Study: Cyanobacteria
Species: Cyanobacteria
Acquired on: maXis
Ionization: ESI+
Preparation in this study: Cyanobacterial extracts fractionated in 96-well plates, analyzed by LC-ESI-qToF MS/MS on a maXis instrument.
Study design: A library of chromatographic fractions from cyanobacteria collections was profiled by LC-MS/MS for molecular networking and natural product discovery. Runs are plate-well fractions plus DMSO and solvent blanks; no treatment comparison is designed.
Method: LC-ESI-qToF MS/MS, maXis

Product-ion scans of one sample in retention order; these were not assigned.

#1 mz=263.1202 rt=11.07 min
128.952 | 173; 135.112 | 139; 163.094 | 180; 180.981 | 251; 190.977 | 132; 220.855 | 156; 229.851 | 149; 238.935 | 129; 242.869 | 153; 248.120 | 261; 261.024 | 142; 261.130 | 1000

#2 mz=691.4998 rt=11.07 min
184.887 | 105; 200.959 | 129; 226.946 | 144; 267.127 | 113; 277.136 | 102; 348.921 | 137; 353.124 | 113; 358.232 | 107; 420.917 | 115; 438.494 | 113; 442.297 | 157; 467.257 | 120; 577.160 | 100; 579.393 | 144; 621.603 | 111; 688.481 | 129; 689.495 | 355; 691.508 | 1000

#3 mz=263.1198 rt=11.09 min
123.963 | 88; 199.172 | 100; 230.867 | 100; 233.120 | 115; 237.167 | 95; 242.870 | 59; 258.929 | 127; 260.890 | 127; 261.030 | 112; 261.132 | 1000

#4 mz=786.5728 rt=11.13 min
207.097 | 517; 226.953 | 579; 235.095 | 382; 252.095 | 303; 261.080 | 483; 279.085 | 826; 280.089 | 511; 297.098 | 708; 505.290 | 528; 548.380 | 405; 617.403 | 708; 618.409 | 309; 677.420 | 1000; 678.429 | 320; 729.525 | 747; 730.542 | 343; 784.518 | 354; 786.583 | 444

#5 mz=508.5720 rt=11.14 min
142.938 | 210; 211.055 | 192; 226.950 | 251; 239.246 | 177; 247.881 | 188; 262.257 | 181; 328.246 | 203; 347.187 | 181; 371.170 | 292; 378.791 | 203; 395.231 | 236; 441.297 | 1000; 442.188 | 210; 442.309 | 196; 443.353 | 192; 505.402 | 284; 506.335 | 258; 506.427 | 192

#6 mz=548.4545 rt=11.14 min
209.113 | 92; 212.239 | 90; 226.951 | 109; 243.948 | 107; 253.871 | 122; 261.021 | 107; 303.149 | 105; 314.276 | 98; 392.920 | 109; 400.356 | 143; 437.351 | 94; 481.323 | 92; 513.294 | 111; 545.370 | 145; 546.099 | 98; 546.375 | 177; 546.519 | 158; 548.463 | 1000

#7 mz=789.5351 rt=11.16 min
207.102 | 335; 217.080 | 264; 226.951 | 537; 233.079 | 389; 235.093 | 270; 279.088 | 1000; 297.097 | 547; 362.933 | 270; 436.266 | 223; 505.279 | 226; 566.308 | 216; 617.406 | 629; 677.427 | 348; 729.525 | 760; 730.528 | 405; 786.584 | 865; 787.521 | 335; 787.591 | 368

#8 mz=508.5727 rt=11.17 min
105.075 | 477; 226.950 | 593; 230.088 | 512; 243.150 | 744; 252.876 | 500; 254.284 | 652; 256.302 | 547; 259.278 | 512; 263.258 | 535; 313.332 | 489; 326.349 | 721; 394.821 | 535; 441.301 | 1000; 443.308 | 570; 465.225 | 535; 469.312 | 489; 489.820 | 500; 505.324 | 500

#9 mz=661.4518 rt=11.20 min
135.121 | 111; 180.147 | 132; 185.131 | 111; 227.954 | 103; 235.135 | 105; 252.878 | 213; 349.195 | 165; 415.352 | 109; 424.213 | 105; 456.835 | 159; 489.357 | 103; 491.255 | 128; 510.558 | 111; 566.869 | 105; 594.333 | 111; 628.485 | 130; 659.475 | 111; 661.461 | 1000

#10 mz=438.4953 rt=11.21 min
109.099 | 8; 136.957 | 10; 142.987 | 7; 173.020 | 14; 186.216 | 8; 187.987 | 9; 214.248 | 29; 215.250 | 12; 242.281 | 18; 243.286 | 8; 246.869 | 8; 359.302 | 8; 371.163 | 18; 422.435 | 10; 435.363 | 8; 436.322 | 8; 436.484 | 14; 438.501 | 1000

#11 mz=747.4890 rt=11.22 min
210.935 | 409; 226.956 | 630; 233.115 | 449; 243.214 | 480; 245.080 | 433; 379.274 | 409; 469.274 | 835; 470.275 | 874; 494.576 | 536; 503.170 | 449; 519.292 | 1000; 520.276 | 693; 540.878 | 583; 709.354 | 433; 726.539 | 567; 743.079 | 496; 745.516 | 779; 745.843 | 662

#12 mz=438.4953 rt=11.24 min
173.019 | 19; 186.226 | 22; 214.253 | 43; 215.259 | 21; 242.279 | 25; 268.300 | 28; 301.177 | 25; 321.880 | 26; 322.144 | 26; 324.865 | 21; 369.160 | 27; 372.157 | 24; 408.163 | 25; 411.661 | 27; 435.317 | 25; 436.352 | 23; 436.990 | 23; 438.501 | 1000

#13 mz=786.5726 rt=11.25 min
207.102 | 177; 208.118 | 171; 235.094 | 196; 261.076 | 389; 279.086 | 1000; 280.089 | 206; 297.099 | 252; 353.160 | 216; 505.272 | 159; 617.400 | 558; 673.458 | 141; 674.456 | 387; 675.483 | 153; 677.416 | 147; 679.413 | 177; 729.526 | 536; 730.532 | 375; 784.572 | 198

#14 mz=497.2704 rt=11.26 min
158.963 | 40; 226.952 | 288; 294.942 | 24; 362.924 | 25; 430.917 | 28; 494.565 | 1000; 495.342 | 26; 495.568 | 595

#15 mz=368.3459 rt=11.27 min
131.963 | 177; 142.085 | 161; 149.136 | 197; 191.068 | 185; 191.999 | 169; 214.262 | 169; 241.845 | 169; 282.316 | 1000; 283.320 | 402; 284.328 | 346; 301.174 | 185; 308.333 | 370; 309.323 | 130; 323.353 | 181; 326.343 | 756; 327.337 | 413; 346.294 | 169; 366.192 | 153

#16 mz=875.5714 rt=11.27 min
226.955 | 150; 305.099 | 146; 317.056 | 130; 323.111 | 224; 324.112 | 114; 328.917 | 110; 615.489 | 398; 616.506 | 124; 693.422 | 130; 760.491 | 173; 807.443 | 116; 815.567 | 130; 841.507 | 142; 842.513 | 165; 857.501 | 124; 872.617 | 311; 873.626 | 368; 875.580 | 1000

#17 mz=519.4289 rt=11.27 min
158.970 | 142; 182.151 | 164; 197.135 | 151; 226.945 | 136; 234.166 | 167; 244.088 | 123; 283.185 | 142; 330.858 | 198; 367.045 | 117; 384.140 | 130; 394.429 | 123; 441.302 | 151; 460.399 | 114; 479.003 | 114; 517.356 | 127; 517.441 | 123; 517.535 | 133; 519.436 | 1000

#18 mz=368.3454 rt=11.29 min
59.082 | 319; 77.930 | 531; 135.090 | 531; 184.933 | 354; 237.194 | 319; 252.932 | 1000; 255.802 | 584; 282.244 | 513; 300.229 | 336; 301.279 | 752; 310.238 | 460; 320.934 | 354; 323.081 | 327; 324.397 | 610; 326.259 | 327

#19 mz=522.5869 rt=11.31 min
184.931 | 675; 196.115 | 312; 235.154 | 318; 249.242 | 287; 250.312 | 643; 320.941 | 471; 392.239 | 280; 404.436 | 287; 421.424 | 306; 453.490 | 280; 456.937 | 312; 490.489 | 338; 508.394 | 331; 519.433 | 293; 519.559 | 280; 519.935 | 287; 520.439 | 376; 520.707 | 1000

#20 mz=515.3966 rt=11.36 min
105.065 | 48; 193.119 | 908; 194.122 | 76; 226.953 | 98; 237.109 | 1000; 238.109 | 68; 239.113 | 53; 243.942 | 175; 278.080 | 63; 311.927 | 50; 362.928 | 87; 365.175 | 48; 378.848 | 48; 432.336 | 54; 472.421 | 71; 512.032 | 53; 512.399 | 51; 513.510 | 256

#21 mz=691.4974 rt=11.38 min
164.923 | 66; 226.951 | 130; 347.274 | 72; 420.888 | 89; 452.513 | 80; 452.542 | 83; 465.312 | 75; 466.252 | 70; 560.488 | 75; 577.375 | 155; 578.391 | 69; 615.533 | 78; 621.479 | 75; 622.474 | 74; 688.457 | 68; 688.507 | 100; 688.579 | 67; 689.500 | 1000

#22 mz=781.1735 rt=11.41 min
144.104 | 112; 179.037 | 125; 226.950 | 222; 255.125 | 110; 261.143 | 173; 362.923 | 152; 372.109 | 123; 514.874 | 112; 533.429 | 121; 566.901 | 119; 574.768 | 100; 595.413 | 171; 674.457 | 121; 711.496 | 104; 777.622 | 108; 779.512 | 316; 779.572 | 102; 781.183 | 1000

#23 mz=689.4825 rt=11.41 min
164.922 | 396; 197.124 | 340; 226.948 | 681; 320.190 | 347; 321.152 | 368; 333.023 | 382; 347.188 | 319; 465.249 | 542; 511.470 | 382; 577.373 | 750; 578.371 | 764; 621.379 | 465; 621.459 | 764; 633.432 | 431; 685.432 | 424; 686.440 | 1000; 687.438 | 493; 687.502 | 507

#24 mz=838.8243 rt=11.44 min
158.964 | 133; 164.094 | 106; 184.078 | 122; 200.956 | 104; 226.950 | 1000; 237.062 | 122; 276.221 | 104; 313.172 | 117; 362.922 | 275; 430.912 | 235; 469.366 | 193; 498.896 | 109; 562.493 | 102; 566.883 | 315; 634.876 | 122; 636.421 | 104; 636.473 | 131; 702.868 | 222

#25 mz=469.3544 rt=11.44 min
131.009 | 154; 132.992 | 140; 242.287 | 140; 263.083 | 178; 281.075 | 136; 290.268 | 175; 301.177 | 161; 325.812 | 161; 411.035 | 143; 427.433 | 140; 466.374 | 147; 466.532 | 1000; 467.101 | 147; 467.269 | 136; 467.329 | 171; 467.371 | 217; 467.532 | 322; 467.794 | 143

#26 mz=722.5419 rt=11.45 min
122.097 | 99; 154.014 | 99; 193.087 | 107; 236.128 | 101; 245.070 | 132; 273.156 | 107; 277.143 | 109; 326.175 | 113; 405.237 | 99; 430.916 | 105; 548.260 | 109; 574.489 | 101; 685.440 | 438; 686.434 | 335; 719.499 | 166; 720.448 | 109; 720.499 | 166; 722.550 | 1000

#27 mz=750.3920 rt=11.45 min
216.947 | 54; 362.919 | 52; 379.917 | 52; 407.291 | 51; 494.568 | 60; 519.340 | 55; 613.333 | 52; 693.345 | 117; 709.379 | 1000; 710.379 | 582; 711.377 | 322; 712.383 | 198; 746.827 | 64; 747.420 | 53; 747.529 | 54; 747.583 | 84; 748.567 | 56; 748.865 | 101

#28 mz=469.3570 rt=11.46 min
95.083 | 108; 113.132 | 111; 132.990 | 152; 200.946 | 119; 226.263 | 138; 226.964 | 133; 265.971 | 103; 353.132 | 111; 362.192 | 119; 404.834 | 106; 426.164 | 108; 427.390 | 127; 458.202 | 163; 466.530 | 1000; 467.288 | 195; 467.376 | 247; 467.540 | 721; 467.825 | 136

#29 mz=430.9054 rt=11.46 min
90.976 | 63; 149.096 | 85; 152.126 | 70; 158.963 | 247; 163.112 | 91; 165.090 | 459; 177.091 | 178; 189.125 | 79; 191.107 | 136; 204.115 | 63; 205.120 | 215; 219.139 | 88; 226.892 | 68; 226.952 | 378; 261.185 | 91; 362.923 | 121; 428.303 | 182; 429.374 | 1000

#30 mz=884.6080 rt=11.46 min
212.106 | 128; 330.178 | 128; 362.923 | 182; 374.165 | 256; 375.158 | 130; 419.240 | 137; 437.285 | 123; 439.302 | 142; 441.300 | 1000; 442.300 | 327; 469.372 | 197; 679.266 | 123; 752.575 | 147; 772.496 | 130; 824.616 | 126; 825.602 | 180; 881.508 | 147; 882.606 | 135

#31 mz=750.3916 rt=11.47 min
158.962 | 77; 226.951 | 68; 307.162 | 53; 403.185 | 53; 653.304 | 96; 693.350 | 81; 694.361 | 126; 709.378 | 1000; 709.580 | 65; 710.386 | 594; 711.381 | 570; 712.379 | 230; 713.389 | 96; 747.526 | 89; 747.854 | 59; 748.498 | 54; 748.575 | 78; 750.399 | 138

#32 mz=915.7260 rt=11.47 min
197.057 | 47; 217.118 | 52; 226.954 | 58; 285.245 | 45; 380.245 | 48; 389.291 | 57; 469.365 | 1000; 470.317 | 56; 470.371 | 201; 471.364 | 60; 494.567 | 50; 515.310 | 77; 633.351 | 45; 644.833 | 48; 646.462 | 44; 648.417 | 52; 911.608 | 57; 913.585 | 106

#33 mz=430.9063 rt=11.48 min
158.962 | 94; 163.110 | 53; 165.091 | 183; 166.091 | 38; 177.128 | 33; 191.108 | 54; 204.121 | 33; 219.138 | 33; 226.952 | 1000; 227.952 | 41; 228.957 | 44; 229.080 | 34; 294.941 | 40; 362.933 | 42; 428.235 | 62; 428.426 | 46; 429.317 | 69; 429.374 | 588

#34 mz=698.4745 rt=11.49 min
158.961 | 275; 226.952 | 1000; 260.128 | 160; 270.980 | 160; 372.235 | 173; 430.733 | 238; 430.914 | 670; 443.425 | 197; 498.903 | 565; 517.257 | 163; 557.456 | 173; 566.892 | 384; 629.473 | 224; 630.479 | 238; 683.568 | 177; 694.500 | 252; 695.495 | 190; 696.448 | 167

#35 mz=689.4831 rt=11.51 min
101.102 | 203; 158.960 | 254; 214.159 | 187; 226.950 | 556; 317.262 | 210; 465.248 | 288; 556.867 | 210; 577.368 | 529; 621.471 | 641; 622.473 | 475; 629.416 | 193; 643.449 | 247; 685.433 | 376; 685.538 | 258; 686.439 | 1000; 686.557 | 200; 687.439 | 638; 687.520 | 312

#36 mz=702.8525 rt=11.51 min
95.087 | 119; 135.057 | 128; 140.109 | 123; 158.965 | 285; 226.951 | 940; 305.135 | 121; 362.928 | 315; 430.915 | 1000; 431.910 | 162; 448.330 | 134; 498.904 | 153; 500.930 | 121; 532.272 | 183; 566.896 | 174; 698.985 | 562; 699.495 | 596; 699.981 | 160; 700.484 | 157

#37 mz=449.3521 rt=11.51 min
95.081 | 605; 107.963 | 710; 178.990 | 1000; 220.129 | 500; 226.952 | 605; 242.930 | 763; 243.945 | 592; 259.025 | 553; 269.012 | 631; 292.199 | 566; 294.948 | 684; 311.918 | 723; 362.932 | 750; 378.916 | 513; 385.187 | 723; 446.292 | 553; 447.384 | 671; 447.529 | 513

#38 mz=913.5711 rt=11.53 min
146.117 | 84; 226.953 | 74; 362.925 | 121; 441.285 | 62; 441.301 | 61; 446.897 | 62; 451.233 | 64; 495.305 | 64; 609.457 | 61; 635.441 | 73; 659.363 | 101; 702.867 | 64; 748.436 | 70; 774.523 | 76; 800.411 | 78; 909.734 | 73; 911.604 | 146; 913.584 | 1000

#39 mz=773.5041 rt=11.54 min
118.125 | 149; 158.967 | 628; 210.122 | 167; 226.951 | 1000; 313.275 | 158; 314.280 | 167; 362.930 | 223; 430.912 | 260; 431.930 | 170; 445.144 | 155; 497.310 | 291; 498.903 | 551; 517.269 | 167; 566.890 | 341; 622.741 | 198; 635.280 | 176; 729.488 | 152; 770.618 | 201

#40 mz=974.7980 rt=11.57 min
226.946 | 1000; 362.923 | 201; 363.932 | 185; 418.188 | 136; 420.189 | 100; 430.908 | 154; 441.296 | 110; 442.304 | 185; 634.415 | 100; 702.863 | 108; 770.849 | 114; 803.490 | 107; 838.828 | 117; 945.072 | 96; 970.650 | 233; 971.674 | 364; 972.706 | 107; 974.812 | 110

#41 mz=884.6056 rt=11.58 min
91.039 | 421; 118.079 | 443; 158.959 | 479; 210.069 | 407; 226.946 | 800; 356.150 | 436; 374.152 | 1000; 407.170 | 378; 524.824 | 378; 549.269 | 386; 629.381 | 486; 710.394 | 407; 712.470 | 479; 818.598 | 393; 824.600 | 900; 881.493 | 493; 881.596 | 685; 881.818 | 514

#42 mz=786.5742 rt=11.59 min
217.085 | 194; 226.949 | 175; 233.088 | 199; 261.072 | 555; 279.084 | 1000; 280.088 | 259; 297.097 | 707; 298.094 | 217; 307.148 | 233; 447.902 | 157; 584.888 | 170; 617.395 | 249; 618.399 | 246; 677.422 | 270; 729.529 | 429; 730.524 | 330; 784.564 | 335; 786.584 | 728

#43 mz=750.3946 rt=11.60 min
693.347 | 28; 694.350 | 23; 709.380 | 1000; 710.383 | 518; 711.378 | 481; 712.382 | 192; 713.380 | 32

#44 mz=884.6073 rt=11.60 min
149.128 | 462; 205.188 | 481; 356.144 | 673; 362.920 | 827; 374.157 | 788; 430.918 | 644; 434.839 | 471; 456.839 | 490; 682.439 | 500; 713.494 | 644; 772.495 | 750; 802.641 | 471; 824.598 | 1000; 825.603 | 827; 881.512 | 462; 881.584 | 606; 882.604 | 635; 882.657 | 529

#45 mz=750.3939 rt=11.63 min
693.347 | 50; 695.339 | 30; 709.378 | 1000; 710.380 | 487; 711.377 | 482; 712.378 | 188; 713.382 | 57; 746.840 | 24; 747.848 | 20; 750.401 | 53

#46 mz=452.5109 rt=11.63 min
142.847 | 71; 158.961 | 99; 178.996 | 60; 187.034 | 420; 188.040 | 119; 214.246 | 64; 226.954 | 70; 228.227 | 59; 228.271 | 80; 240.262 | 53; 242.277 | 55; 256.292 | 58; 294.942 | 67; 315.104 | 59; 373.978 | 67; 389.340 | 55; 390.251 | 53; 452.518 | 1000

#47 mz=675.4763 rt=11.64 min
164.915 | 194; 200.950 | 187; 226.956 | 112; 231.108 | 116; 405.913 | 112; 435.277 | 213; 440.232 | 127; 542.439 | 129; 583.394 | 142; 600.402 | 114; 605.486 | 118; 606.497 | 138; 634.404 | 112; 672.389 | 206; 673.381 | 168; 673.447 | 224; 673.498 | 189; 675.484 | 1000

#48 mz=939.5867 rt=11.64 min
130.065 | 54; 158.962 | 79; 177.081 | 57; 226.952 | 127; 274.146 | 60; 294.940 | 64; 362.930 | 113; 430.916 | 54; 498.895 | 73; 634.901 | 71; 659.357 | 102; 660.355 | 114; 671.374 | 55; 683.350 | 131; 777.550 | 49; 876.586 | 64; 936.595 | 70; 939.594 | 1000

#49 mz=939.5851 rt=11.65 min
221.115 | 21; 226.948 | 116; 227.954 | 22; 362.926 | 69; 430.908 | 28; 496.566 | 24; 509.602 | 24; 634.869 | 35; 659.359 | 84; 660.370 | 40; 669.484 | 22; 683.360 | 34; 702.872 | 27; 770.851 | 23; 771.849 | 24; 872.497 | 21; 937.682 | 24; 939.599 | 1000

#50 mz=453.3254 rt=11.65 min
130.122 | 124; 130.897 | 169; 158.967 | 121; 182.209 | 136; 187.035 | 1000; 188.039 | 231; 216.927 | 145; 218.928 | 195; 256.299 | 160; 271.314 | 234; 366.804 | 139; 368.346 | 133; 370.817 | 130; 411.023 | 133; 416.834 | 121; 438.403 | 121; 451.257 | 121; 451.413 | 124

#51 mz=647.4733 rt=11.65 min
407.270 | 97; 447.909 | 81; 450.340 | 110; 507.362 | 111; 517.385 | 96; 518.381 | 104; 519.390 | 101; 557.397 | 89; 558.394 | 77; 559.396 | 410; 560.391 | 138; 629.468 | 103; 630.481 | 81; 631.475 | 85; 644.497 | 81; 645.482 | 151; 645.495 | 178; 647.482 | 1000

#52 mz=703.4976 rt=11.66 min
158.963 | 371; 196.200 | 160; 226.949 | 1000; 263.173 | 134; 293.066 | 154; 362.927 | 427; 430.913 | 818; 431.912 | 165; 479.264 | 624; 498.903 | 234; 566.896 | 214; 591.381 | 630; 593.267 | 137; 636.409 | 197; 637.424 | 162; 670.458 | 140; 700.469 | 254; 701.432 | 228

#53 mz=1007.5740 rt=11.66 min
226.952 | 237; 325.015 | 65; 359.110 | 65; 362.926 | 84; 377.122 | 71; 456.837 | 69; 577.385 | 67; 702.867 | 111; 737.416 | 71; 807.542 | 74; 918.716 | 71; 939.601 | 1000; 940.599 | 488; 941.618 | 173; 961.555 | 103; 963.000 | 121; 1003.648 | 70; 1005.666 | 73

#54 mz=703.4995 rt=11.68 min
134.071 | 125; 158.965 | 241; 165.093 | 136; 226.949 | 661; 276.155 | 132; 362.926 | 150; 430.914 | 433; 432.915 | 217; 479.262 | 172; 566.883 | 255; 591.382 | 1000; 592.382 | 259; 647.444 | 134; 699.468 | 156; 700.658 | 141; 701.424 | 270; 701.490 | 161; 701.529 | 281

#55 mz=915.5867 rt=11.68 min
158.962 | 624; 189.032 | 346; 226.949 | 820; 227.006 | 459; 305.100 | 346; 352.138 | 391; 367.236 | 346; 494.563 | 1000; 495.575 | 353; 515.321 | 526; 534.252 | 391; 536.605 | 346; 622.291 | 346; 670.496 | 346; 812.836 | 353; 845.555 | 353; 913.596 | 752; 913.681 | 594

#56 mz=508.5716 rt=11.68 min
158.961 | 380; 240.266 | 298; 256.306 | 454; 282.308 | 322; 307.071 | 322; 308.880 | 289; 337.166 | 298; 368.163 | 331; 371.156 | 331; 381.807 | 314; 389.849 | 364; 411.468 | 347; 441.304 | 1000; 448.776 | 339; 505.415 | 355; 505.516 | 331; 506.400 | 388; 506.566 | 322

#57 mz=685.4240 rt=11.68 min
135.003 | 370; 226.945 | 343; 231.154 | 425; 249.158 | 315; 305.173 | 384; 349.206 | 1000; 351.193 | 370; 364.256 | 397; 385.300 | 404; 429.276 | 336; 442.272 | 315; 449.273 | 329; 506.512 | 315; 550.489 | 507; 605.425 | 438; 682.449 | 493; 683.415 | 431; 683.560 | 651

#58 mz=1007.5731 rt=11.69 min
226.951 | 231; 331.087 | 85; 355.143 | 89; 379.178 | 92; 420.835 | 91; 421.129 | 92; 430.918 | 131; 435.883 | 94; 495.309 | 87; 770.852 | 115; 828.724 | 104; 833.531 | 92; 939.601 | 1000; 940.029 | 85; 940.599 | 447; 941.615 | 248; 944.664 | 113; 1005.744 | 161

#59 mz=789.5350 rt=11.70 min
207.136 | 136; 215.113 | 133; 226.995 | 174; 233.124 | 229; 251.142 | 173; 261.122 | 186; 279.140 | 1000; 280.140 | 116; 297.157 | 151; 521.372 | 123; 617.521 | 233; 657.376 | 116; 677.565 | 224; 729.667 | 133; 786.736 | 136; 787.567 | 183; 787.733 | 198; 787.822 | 176

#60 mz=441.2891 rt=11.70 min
139.147 | 1000; 274.111 | 920; 315.212 | 940; 360.392 | 740; 371.239 | 860; 407.281 | 840; 438.438 | 720; 438.496 | 880
